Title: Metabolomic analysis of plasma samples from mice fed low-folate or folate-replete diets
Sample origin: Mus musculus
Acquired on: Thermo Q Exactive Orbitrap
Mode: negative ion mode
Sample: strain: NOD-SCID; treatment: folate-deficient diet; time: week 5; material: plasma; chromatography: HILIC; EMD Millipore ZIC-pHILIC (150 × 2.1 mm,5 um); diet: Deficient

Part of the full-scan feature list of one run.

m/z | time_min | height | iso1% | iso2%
125.025 | 3.56 | 5.3e4 | - | -
401.158 | 3.58 | 1.9e5 | - | -
284.090 | 3.58 | 9.5e4 | - | -
430.127 | 3.58 | 7.4e4 | - | -
173.082 | 3.58 | 4.5e4 | - | -
320.897 | 3.58 | 3.7e4 | - | -
186.057 | 3.60 | 5.2e4 | - | -
220.977 | 3.60 | 3.7e4 | - | -
326.108 | 3.60 | 3.7e4 | - | -
168.031 | 3.60 | 3.6e4 | - | -
193.062 | 3.62 | 8.2e4 | - | -
319.133 | 3.62 | 7.3e4 | - | -
180.034 | 3.64 | 2.4e5 | - | -
343.163 | 3.64 | 2.0e5 | - | -
902.460 | 3.64 | 6.2e4 | - | -
263.045 | 3.64 | 5.3e4 | - | -
227.068 | 3.66 | 8.7e4 | - | -
400.210 | 3.66 | 7.7e4 | - | -
137.036 | 3.68 | 1.9e5 | - | -
255.089 | 3.68 | 1.2e5 | - | -
264.001 | 3.68 | 1.0e5 | - | -
243.136 | 3.68 | 3.7e4 | - | -
237.092 | 3.70 | 7.3e4 | - | -
169.018 | 3.74 | 4.5e5 | 5 | -
203.998 | 3.74 | 2.3e5 | - | -
202.109 | 3.74 | 1.6e5 | - | -
183.013 | 3.74 | 3.9e4 | - | -
85.030 | 3.76 | 2.2e5 | - | -
177.023 | 3.76 | 1.7e5 | - | -
147.067 | 3.76 | 1.6e5 | - | -
203.003 | 3.76 | 1.1e5 | - | -
276.932 | 3.76 | 8.1e4 | - | -
138.056 | 3.76 | 5.0e4 | - | -
233.013 | 3.76 | 4.4e4 | - | -
227.998 | 3.78 | 4.5e5 | 9 | -
283.083 | 3.78 | 9.6e4 | - | -
173.046 | 3.78 | 9.4e4 | - | -
219.172 | 3.80 | 4.5e4 | - | -
410.042 | 3.80 | 3.8e4 | - | -
229.120 | 3.82 | 1.3e5 | - | -
